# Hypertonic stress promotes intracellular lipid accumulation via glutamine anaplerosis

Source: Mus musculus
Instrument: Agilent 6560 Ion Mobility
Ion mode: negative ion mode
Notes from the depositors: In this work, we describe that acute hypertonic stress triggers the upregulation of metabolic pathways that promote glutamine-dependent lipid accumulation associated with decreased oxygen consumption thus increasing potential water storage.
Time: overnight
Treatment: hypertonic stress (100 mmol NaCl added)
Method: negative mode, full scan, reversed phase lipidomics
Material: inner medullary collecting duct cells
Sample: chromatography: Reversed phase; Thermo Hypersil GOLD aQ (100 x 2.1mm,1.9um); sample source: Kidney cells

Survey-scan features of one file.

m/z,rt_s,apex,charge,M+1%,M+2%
363.009,1209,1.6e4,-,-,-
242.989,1210,1.4e4,-,-,-
369.033,1210,1.1e4,-,-,-
341.005,1211,2.4e4,-,-,-
473.015,1211,1.6e4,-,-,-
619.031,1211,1.5e4,-,-,-
427.016,1211,1.4e4,-,-,-
429.017,1211,1.4e4,-,-,-
335.006,1211,1.3e4,-,-,-
127.040,1211,8.0e3,-,-,-
371.010,1212,1.5e4,-,-,-
571.029,1212,1.4e4,-,-,-
1013.065,1213,1.1e4,1,57,-
311.004,1213,1.1e4,-,-,-
257.175,1213,9.0e3,-,-,-
295.002,1214,1.2e4,-,-,-
255.005,1214,1.1e4,-,-,-
251.002,1214,1.1e4,-,-,-
1191.079,1214,7.9e3,-,-,-
207.005,1215,9.4e3,-,-,-
351.007,1216,2.0e4,-,-,-
367.009,1216,1.6e4,-,-,-
409.010,1216,1.3e4,-,-,-
254.988,1217,1.5e4,-,-,-
263.002,1217,1.2e4,-,-,-
637.034,1218,1.4e4,-,-,-
297.002,1218,1.4e4,-,-,-
489.272,1218,7.7e3,-,-,-
266.988,1219,1.0e4,-,-,-
307.003,1220,2.0e4,-,-,-
401.010,1220,2.0e4,-,-,-
252.991,1220,1.1e4,-,-,-
1095.071,1220,9.4e3,-,-,-
319.003,1221,2.0e4,-,-,-
241.008,1221,1.3e4,-,-,-
244.994,1221,1.3e4,-,-,-
521.023,1221,1.2e4,-,-,-
219.003,1221,1.2e4,-,-,-
527.024,1222,1.5e4,-,-,-
337.008,1222,1.4e4,-,-,-
994.937,1222,1.4e4,-,-,-
523.022,1222,1.4e4,-,-,-
555.025,1222,1.4e4,-,-,-
1065.069,1222,9.1e3,-,-,-
451.017,1223,1.8e4,-,-,-
515.022,1223,1.7e4,-,-,-
561.028,1223,1.6e4,-,-,-
879.055,1223,1.2e4,-,-,-
267.006,1223,1.1e4,-,-,-
1155.079,1223,8.0e3,-,-,-
349.004,1224,1.4e4,-,-,-
781.046,1224,1.3e4,-,-,-
369.005,1226,1.7e4,-,-,-
242.991,1226,1.6e4,-,-,-
1043.066,1226,1.0e4,-,-,-
1193.078,1226,7.8e3,-,-,-
1012.059,1226,7.6e3,-,-,-
383.012,1227,1.9e4,-,-,-
1087.071,1227,9.8e3,-,-,-
178.994,1228,8.8e3,-,-,-
187.097,1228,7.6e3,-,-,-
250.994,1229,1.3e4,-,-,-
271.004,1229,1.1e4,-,-,-
242.988,1230,1.4e4,-,-,-
170.987,1230,7.6e3,-,-,-
241.007,1231,1.5e4,-,-,-
245.002,1231,1.3e4,-,-,-
222.999,1231,1.0e4,-,-,-
265.009,1231,9.9e3,-,-,-
243.004,1232,9.0e3,-,-,-
286.999,1233,1.9e4,-,-,-
232.985,1233,9.9e3,-,-,-
235.000,1233,9.7e3,-,-,-
238.994,1233,8.1e3,-,-,-
257.139,1233,7.8e3,-,-,-
259.001,1234,2.3e4,-,-,-
479.021,1234,1.6e4,-,-,-
251.010,1234,1.0e4,-,-,-
1207.081,1234,7.5e3,-,-,-
276.996,1235,1.9e4,-,-,-
379.009,1235,1.5e4,-,-,-
429.014,1235,1.4e4,-,-,-
264.991,1236,1.5e4,-,-,-
1197.081,1236,7.7e3,-,-,-
469.020,1237,1.8e4,-,-,-
337.027,1237,1.2e4,-,-,-
303.003,1237,1.2e4,-,-,-
921.058,1237,1.2e4,-,-,-
373.010,1238,2.4e4,-,-,-
289.007,1238,1.7e4,-,-,-
337.000,1238,1.4e4,-,-,-
279.000,1239,1.0e4,-,-,-
1191.080,1240,8.3e3,-,-,-
385.011,1241,1.6e4,-,-,-
411.013,1241,1.4e4,-,-,-
257.175,1241,8.2e3,-,-,-
206.988,1241,7.6e3,-,-,-
162.983,1242,1.3e4,-,-,-
166.994,1242,8.5e3,-,-,-
349.007,1243,1.5e4,-,-,-
615.032,1243,1.4e4,-,-,-
333.009,1244,1.6e4,-,-,-
305.020,1244,1.2e4,-,-,-
337.008,1245,1.5e4,-,-,-
291.006,1246,2.4e4,-,-,-
327.002,1246,1.3e4,-,-,-
186.999,1246,1.1e4,-,-,-
292.996,1246,1.0e4,-,-,-
253.009,1246,8.0e3,-,-,-
957.060,1247,1.1e4,-,-,-
267.006,1247,1.1e4,-,-,-
483.019,1248,1.7e4,-,-,-
266.988,1248,1.3e4,-,-,-
283.004,1249,1.5e4,-,-,-
254.994,1249,1.3e4,-,-,-
1065.069,1249,8.9e3,-,-,-
391.006,1250,1.9e4,-,-,-
244.996,1250,1.4e4,-,-,-
489.271,1250,7.7e3,-,-,-
599.029,1251,1.4e4,-,-,-
230.997,1251,1.2e4,-,-,-
355.014,1252,2.1e4,-,-,-
377.012,1252,1.2e4,-,-,-
293.000,1252,1.1e4,-,-,-
335.006,1253,1.4e4,-,-,-
304.997,1253,1.3e4,-,-,-
579.029,1255,1.7e4,-,-,-
170.988,1255,8.7e3,-,-,-
1189.080,1255,7.7e3,-,-,-
242.988,1256,1.5e4,-,-,-
303.004,1256,1.3e4,-,-,-
212.997,1257,1.1e4,-,-,-
253.009,1257,7.6e3,-,-,-
282.999,1258,1.2e4,-,-,-
519.023,1259,1.7e4,-,-,-
317.004,1260,1.6e4,-,-,-
353.008,1260,1.5e4,-,-,-
271.004,1260,1.1e4,-,-,-
215.128,1260,9.7e3,-,-,-
999.064,1261,1.1e4,-,-,-
257.139,1261,7.8e3,-,-,-
489.272,1261,7.7e3,-,-,-
1205.082,1262,7.6e3,-,-,-
238.995,1264,8.1e3,-,-,-
559.028,1266,1.5e4,-,-,-
243.004,1266,9.8e3,-,-,-
260.999,1266,9.7e3,-,-,-
1219.082,1266,7.6e3,-,-,-
455.016,1267,1.9e4,-,-,-
231.004,1267,1.2e4,-,-,-
257.003,1269,1.4e4,-,-,-
295.001,1269,1.3e4,-,-,-
305.007,1269,1.3e4,-,-,-
1179.079,1269,7.6e3,-,-,-
535.023,1272,1.4e4,-,-,-
315.006,1272,1.3e4,-,-,-
230.987,1272,1.2e4,-,-,-
233.004,1272,9.9e3,-,-,-
337.027,1273,1.2e4,-,-,-
429.017,1274,1.4e4,-,-,-
292.997,1274,1.0e4,-,-,-
405.015,1276,2.1e4,-,-,-
242.991,1276,1.6e4,-,-,-
263.002,1276,1.3e4,-,-,-
271.000,1276,1.2e4,-,-,-
271.017,1276,9.0e3,-,-,-
1181.077,1276,7.8e3,-,-,-
255.004,1277,1.1e4,-,-,-
185.028,1277,9.9e3,-,-,-
369.008,1278,1.6e4,-,-,-
337.008,1278,1.4e4,-,-,-
997.064,1278,1.1e4,-,-,-
261.001,1278,9.3e3,-,-,-
238.995,1278,7.6e3,-,-,-
309.000,1279,2.2e4,-,-,-
613.030,1279,1.4e4,-,-,-
234.998,1279,8.0e3,-,-,-
375.006,1280,1.5e4,-,-,-
666.510,1280,9.6e3,-,-,-
257.139,1280,7.8e3,-,-,-
347.008,1281,1.3e4,-,-,-
1027.067,1281,1.0e4,-,-,-
369.034,1282,1.1e4,-,-,-
387.202,1283,8.5e3,-,-,-
305.007,1284,1.3e4,-,-,-
185.082,1285,1.1e4,-,-,-
267.006,1287,1.2e4,-,-,-
611.031,1288,1.5e4,-,-,-
311.169,1288,1.4e4,-,-,-
279.002,1288,1.1e4,-,-,-
224.998,1289,1.4e4,-,-,-
267.000,1289,1.2e4,-,-,-
260.996,1289,8.6e3,-,-,-
273.010,1290,1.5e4,-,-,-
397.013,1290,1.5e4,-,-,-
266.988,1292,1.2e4,-,-,-
243.160,1292,1.1e4,-,-,-
1185.081,1292,7.9e3,-,-,-
369.003,1293,1.8e4,-,-,-
345.006,1293,1.6e4,-,-,-
